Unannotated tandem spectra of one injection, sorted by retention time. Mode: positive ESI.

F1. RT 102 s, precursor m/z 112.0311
mz | rel_int
--- | ---
112.0283 | 1.00
108.0283 | 0.03
106.0212 | 0.01
104.0211 | 0.01
102.0261 | 0.06
99.0202 | 0.46
93.0206 | 0.78
90.0148 | 0.15
88.0227 | 0.02
84.0145 | 0.31
83.9712 | 0.02
82.9819 | 0.02
81.0091 | 0.02
80.0130 | 0.02
75.0426 | 0.02
75.0092 | 0.12
74.9744 | 0.01

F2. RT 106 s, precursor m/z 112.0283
mz | rel_int
--- | ---
112.0283 | 0.77
106.0285 | 0.08
103.0220 | 0.05
102.0253 | 0.04
102.0069 | 0.02
99.0210 | 0.28
98.9837 | 0.02
94.0187 | 0.02
93.0204 | 1.00
90.0149 | 0.12
89.9495 | 0.01
84.0150 | 0.17
82.9802 | 0.02
80.0117 | 0.02
75.0446 | 0.02
75.0098 | 0.11

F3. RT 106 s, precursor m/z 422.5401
mz | rel_int
--- | ---
393.9627 | 0.21
386.0258 | 0.29
377.0164 | 0.69
376.7466 | 0.30
365.3654 | 0.19
340.9335 | 0.16
311.9503 | 0.16
310.9122 | 0.16
293.9574 | 0.15
279.9824 | 0.15
263.9540 | 0.15
246.9209 | 0.29
245.9411 | 0.25
229.9194 | 0.15
221.8783 | 0.18
203.9871 | 0.17
172.0227 | 0.17
167.0249 | 0.18
149.0123 | 0.44
144.0038 | 0.18
132.0014 | 0.16
130.9994 | 1.00

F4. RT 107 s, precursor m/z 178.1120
mz | rel_int
--- | ---
167.0234 | 0.72
149.0090 | 0.64
140.0085 | 0.18
137.9580 | 0.12
131.0018 | 0.37
123.9440 | 0.10
119.0484 | 1.00

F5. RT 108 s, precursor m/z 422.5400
mz | rel_int
--- | ---
393.9656 | 0.32
377.0169 | 0.99
376.1517 | 0.32
361.0809 | 0.27
351.9539 | 0.22
350.3020 | 0.24
329.0025 | 0.22
308.0012 | 0.25
295.0500 | 0.23
290.9244 | 0.21
273.0409 | 0.26
252.0302 | 0.22
248.9058 | 0.26
245.9376 | 0.37
196.0391 | 0.22
167.0237 | 0.77
149.0117 | 1.00
148.9911 | 0.26
131.0017 | 0.99
100.9927 | 0.32
98.9737 | 0.35
82.9800 | 0.27

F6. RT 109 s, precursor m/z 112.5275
mz | rel_int
--- | ---
106.0268 | 0.05
104.0833 | 0.03
103.0246 | 0.03
102.0243 | 0.02
100.9889 | 0.02
99.0203 | 0.42
98.9756 | 0.02
93.0200 | 1.00
90.0131 | 0.05
88.9516 | 0.02
84.0155 | 0.38
81.0051 | 0.03
75.0447 | 0.02
75.0110 | 0.13

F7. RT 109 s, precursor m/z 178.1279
mz | rel_int
--- | ---
167.0233 | 0.32
149.0135 | 1.00
137.0173 | 0.15
133.9669 | 0.12
131.0007 | 0.82
119.0490 | 0.77
91.0521 | 0.13

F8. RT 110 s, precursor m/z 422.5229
mz | rel_int
--- | ---
415.9718 | 0.16
411.9917 | 0.12
393.9649 | 0.18
386.0287 | 0.32
377.0158 | 1.00
376.7572 | 0.12
376.4380 | 0.21
358.0833 | 0.11
352.4041 | 0.15
331.9513 | 0.21
330.0518 | 0.12
317.9940 | 0.12
300.2130 | 0.15
247.1150 | 0.12
245.9298 | 0.13
223.0526 | 0.18
169.0183 | 0.11
167.0246 | 0.13
149.0115 | 0.50
140.0614 | 0.11
131.0034 | 0.64
103.0379 | 0.12

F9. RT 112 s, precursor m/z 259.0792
mz | rel_int
--- | ---
259.0764 | 0.30
240.2230 | 0.07
235.1033 | 0.09
231.0307 | 0.08
224.0475 | 0.08
223.0483 | 1.00
214.0504 | 0.10
205.0065 | 0.11
203.9972 | 0.12
202.9989 | 0.25
202.9799 | 0.08
198.0881 | 0.15
184.9899 | 0.13
167.0253 | 0.15
166.9748 | 0.16
157.0081 | 0.08
150.0160 | 0.17
149.0124 | 0.51
130.9992 | 0.29
130.0470 | 0.11
111.0437 | 0.08
96.1227 | 0.08

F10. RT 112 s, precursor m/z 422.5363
mz | rel_int
--- | ---
415.9783 | 0.14
397.0255 | 0.17
393.9660 | 0.17
386.0305 | 0.29
379.0897 | 0.14
377.0143 | 1.00
376.7305 | 0.15
376.4524 | 0.15
373.9640 | 0.16
311.9517 | 0.15
287.9428 | 0.25
248.9836 | 0.16
245.9396 | 0.17
236.9874 | 0.16
228.9117 | 0.27
223.0462 | 0.22
167.0219 | 0.52
149.0119 | 0.62
144.1403 | 0.19
131.0017 | 0.26
98.9764 | 0.22
85.0320 | 0.14

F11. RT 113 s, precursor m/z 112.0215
mz | rel_int
--- | ---
106.0311 | 0.04
103.0251 | 0.03
102.0260 | 0.12
100.9900 | 0.02
100.0231 | 0.03
99.0208 | 0.57
97.0217 | 0.02
94.0243 | 0.02
93.0513 | 0.03
93.0213 | 1.00
92.9962 | 0.02
90.0141 | 0.04
84.0152 | 0.43
75.0413 | 0.02
75.0114 | 0.12

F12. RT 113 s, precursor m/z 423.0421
mz | rel_int
--- | ---
413.9728 | 0.09
397.0270 | 0.10
386.0302 | 0.08
377.0196 | 1.00
374.2491 | 0.09
351.9638 | 0.18
351.0482 | 0.10
348.8618 | 0.08
332.0995 | 0.09
331.9529 | 0.25
331.8746 | 0.10
313.1424 | 0.10
271.9282 | 0.11
247.9306 | 0.20
245.9543 | 0.09
233.0078 | 0.10
167.0254 | 0.18
163.0866 | 0.09
149.0101 | 0.37
146.9678 | 0.10
131.0009 | 0.33
112.9930 | 0.12

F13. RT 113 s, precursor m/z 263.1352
mz | rel_int
--- | ---
263.1360 | 0.33
261.1301 | 1.00
261.0851 | 0.04
260.9201 | 0.04
255.1295 | 0.06
255.0699 | 0.05
220.9374 | 0.06
218.9501 | 0.04
206.0024 | 0.03
204.0611 | 0.04
203.9965 | 0.05
193.9813 | 0.05
188.9810 | 0.04
185.0503 | 0.05
178.0875 | 0.04
177.9887 | 0.04
173.0819 | 0.05
149.0085 | 0.05
148.9948 | 0.04
134.0607 | 0.04
109.1018 | 0.04
84.0798 | 0.03

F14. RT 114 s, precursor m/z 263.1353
mz | rel_int
--- | ---
263.1346 | 0.27
261.1304 | 1.00
260.9400 | 0.02
233.0768 | 0.02
227.0432 | 0.02
218.0823 | 0.02
217.0771 | 0.02
216.0456 | 0.03
205.0458 | 0.02
203.0714 | 0.01
191.0210 | 0.02
186.9861 | 0.01
180.0654 | 0.02
164.9935 | 0.02
158.1172 | 0.01
135.0669 | 0.02
123.0216 | 0.02
98.0613 | 0.01
86.1001 | 0.03

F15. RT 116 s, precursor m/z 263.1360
mz | rel_int
--- | ---
263.1379 | 0.37
261.2405 | 0.02
261.1305 | 1.00
249.9590 | 0.03
244.1029 | 0.02
235.9210 | 0.03
225.0967 | 0.02
217.0347 | 0.03
214.0262 | 0.01
203.1178 | 0.02
131.0011 | 0.03
111.0817 | 0.02
105.0628 | 0.02

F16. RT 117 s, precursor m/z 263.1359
mz | rel_int
--- | ---
263.1340 | 0.23
261.2888 | 0.02
261.1297 | 1.00
260.2339 | 0.01
224.1039 | 0.02
222.0788 | 0.01
221.0937 | 0.01
220.9356 | 0.01
214.0956 | 0.01
206.0618 | 0.02
204.9970 | 0.01
193.0606 | 0.01
188.1865 | 0.02
187.9982 | 0.02
186.1045 | 0.01
175.2075 | 0.02
175.0562 | 0.02
172.0724 | 0.02
161.1042 | 0.01
149.0301 | 0.02
146.0673 | 0.01
107.0841 | 0.01

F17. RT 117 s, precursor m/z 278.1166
mz | rel_int
--- | ---
278.1152 | 0.50
276.1125 | 1.00
276.0251 | 0.17
275.1112 | 0.30
260.0580 | 0.23
251.0789 | 0.29
230.0558 | 0.46
215.0741 | 0.25
210.9006 | 0.24
198.0546 | 0.29
196.9766 | 0.32
184.9490 | 0.15
177.0275 | 0.43
176.0742 | 0.31
137.1318 | 0.24
137.0249 | 0.15
108.9988 | 0.28
81.0321 | 0.25

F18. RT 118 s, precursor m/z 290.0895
mz | rel_int
--- | ---
285.0374 | 0.96
275.0102 | 0.58
272.0912 | 0.87
245.0072 | 1.00
233.9690 | 0.84
232.0842 | 0.62
231.9463 | 0.73
231.0868 | 1.00
228.1422 | 0.58
216.1295 | 0.56
207.0662 | 0.62
203.0498 | 0.56
201.0902 | 0.56
197.0803 | 0.93
173.0652 | 0.64
166.0976 | 0.73
162.9055 | 0.60
157.9828 | 0.62
149.0562 | 0.76
131.0050 | 0.69
112.9679 | 0.60
107.0870 | 0.58

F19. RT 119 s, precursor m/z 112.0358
mz | rel_int
--- | ---
108.0234 | 0.02
106.0288 | 0.06
103.0206 | 0.05
102.0232 | 0.09
100.9898 | 0.01
99.0204 | 0.46
94.0226 | 0.03
93.0203 | 1.00
90.0150 | 0.17
89.8753 | 0.03
86.9744 | 0.02
85.0194 | 0.02
84.0152 | 0.30
81.0169 | 0.03
75.0424 | 0.03
75.0092 | 0.08
74.9941 | 0.01

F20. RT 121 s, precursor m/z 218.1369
mz | rel_int
--- | ---
218.1385 | 1.00
200.1253 | 0.09
182.1176 | 0.10
173.1362 | 0.08
172.1326 | 0.52
172.0429 | 0.15
170.1575 | 0.14
164.9847 | 0.07
158.1058 | 0.14
154.1248 | 0.53
137.0950 | 0.11
135.0838 | 0.14
129.0589 | 0.22
123.0788 | 0.11

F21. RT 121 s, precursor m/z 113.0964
mz | rel_int
--- | ---
113.0940 | 0.04
108.0250 | 0.05
105.8813 | 0.03
102.0269 | 0.05
99.0663 | 0.03
99.0210 | 0.60
95.0844 | 0.07
93.0209 | 1.00
90.9452 | 0.04
90.0151 | 0.08
84.9958 | 0.04
84.0149 | 0.32
81.0111 | 0.10
75.0094 | 0.15

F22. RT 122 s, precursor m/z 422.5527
mz | rel_int
--- | ---
407.1465 | 0.29
397.0384 | 0.19
386.0231 | 0.28
377.0164 | 0.70
376.7310 | 0.26
375.0381 | 0.21
329.0570 | 0.33
311.9353 | 0.18
302.0740 | 0.18
290.9790 | 0.20
254.9277 | 0.20
253.1191 | 0.17
252.9727 | 0.18
245.9386 | 0.19
244.9211 | 0.30
243.0326 | 0.17
227.9253 | 0.19
167.0252 | 0.26
166.0944 | 0.25
149.0115 | 1.00
131.0005 | 0.72
112.9910 | 0.40

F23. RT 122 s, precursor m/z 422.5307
mz | rel_int
--- | ---
420.2875 | 0.26
415.9751 | 0.18
393.9662 | 0.19
386.0235 | 0.45
385.4243 | 0.27
379.0267 | 0.20
377.0193 | 0.74
318.0043 | 0.21
303.9713 | 0.24
290.9298 | 0.20
287.9490 | 0.36
265.9176 | 0.18
247.9413 | 0.19
245.9285 | 0.19
227.9274 | 0.24
197.0520 | 0.18
167.0218 | 0.56
149.0124 | 1.00
130.9997 | 0.55
116.9822 | 0.18
115.0871 | 0.19
112.9876 | 0.30

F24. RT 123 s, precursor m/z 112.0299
mz | rel_int
--- | ---
112.0282 | 0.76
106.0254 | 0.05
102.0250 | 0.07
100.9911 | 0.04
99.0203 | 0.29
93.0204 | 1.00
92.9995 | 0.03
90.1102 | 0.02
90.0180 | 0.02
84.0150 | 0.23
82.9793 | 0.02
75.0101 | 0.10

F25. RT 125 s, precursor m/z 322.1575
mz | rel_int
--- | ---
322.1542 | 0.34
320.1515 | 0.05
320.1109 | 0.04
314.3792 | 0.04
304.1484 | 0.09
303.1414 | 1.00
279.0635 | 0.03
276.9082 | 0.04
255.7175 | 0.03
246.9840 | 0.14
243.1196 | 0.03
241.1055 | 0.03
229.0185 | 0.12
228.9811 | 0.04
228.0245 | 0.03
221.0872 | 0.04
199.0091 | 0.03
179.0017 | 0.04
171.1420 | 0.04
169.0078 | 0.06
151.0738 | 0.03
142.9838 | 0.03

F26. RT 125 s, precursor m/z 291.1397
mz | rel_int
--- | ---
289.2123 | 0.21
260.1172 | 0.28
259.1160 | 1.00
253.0391 | 0.31
251.0934 | 0.21
250.9761 | 0.38
244.0604 | 0.24
234.9411 | 0.23
225.0359 | 0.30
205.0822 | 0.41
204.0641 | 0.23
202.1157 | 0.25
198.9931 | 0.25
190.9720 | 0.38
188.0565 | 0.28
167.0871 | 0.37
167.0592 | 0.34
163.0931 | 0.20
152.0715 | 0.23
149.0083 | 0.21
130.0636 | 0.30
119.0690 | 0.28

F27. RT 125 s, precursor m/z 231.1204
mz | rel_int
--- | ---
231.1216 | 1.00
211.0605 | 0.04
210.0583 | 0.04
207.9934 | 0.09
202.0787 | 0.03
191.9752 | 0.06
190.0772 | 0.04
188.0743 | 0.05
186.0919 | 0.05
179.0832 | 0.03
176.0484 | 0.06
168.0667 | 0.06
165.0935 | 0.06
163.9797 | 0.06
163.1506 | 0.07
155.9708 | 0.06
140.0695 | 0.07
138.0557 | 0.05

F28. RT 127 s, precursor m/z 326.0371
mz | rel_int
--- | ---
326.0404 | 1.00
308.1582 | 0.10
308.0226 | 0.22
295.0110 | 0.15
281.9870 | 0.09
280.9943 | 0.08
279.9930 | 0.20
279.1465 | 0.10
279.0242 | 0.09
277.0146 | 0.09
266.1398 | 0.08
265.1011 | 0.10
264.0027 | 0.24
262.0395 | 0.12
261.0244 | 0.28
252.0036 | 0.17
246.0472 | 0.21
233.1441 | 0.10
232.0989 | 0.09
232.0372 | 0.09
158.0903 | 0.09
103.0399 | 0.24

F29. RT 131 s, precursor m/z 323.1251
mz | rel_int
--- | ---
321.1347 | 1.00
289.0974 | 0.07
277.1224 | 0.08
276.8617 | 0.08
260.0516 | 0.06
259.0948 | 0.06
249.1319 | 0.09
229.0169 | 0.29
228.9693 | 0.19
224.1013 | 0.06
217.1398 | 0.09
205.0686 | 0.08
201.0698 | 0.07
198.9967 | 0.06
186.0890 | 0.07
158.0981 | 0.07
144.0831 | 0.06
136.9775 | 0.08
136.9363 | 0.06
129.0598 | 0.10
121.0657 | 0.06
84.0773 | 0.08

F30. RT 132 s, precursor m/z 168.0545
mz | rel_int
--- | ---
168.0536 | 1.00
155.0447 | 0.06
150.0256 | 0.05
147.0399 | 0.07
145.0201 | 0.12
139.0538 | 0.19
126.0391 | 0.07
124.0856 | 0.04
113.0363 | 0.07

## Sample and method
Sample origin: Homo sapiens
Instrument: maXis impact HD
This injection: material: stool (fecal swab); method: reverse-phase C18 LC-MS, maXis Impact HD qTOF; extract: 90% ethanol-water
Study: American Gut Phase 1 - Metabolomics
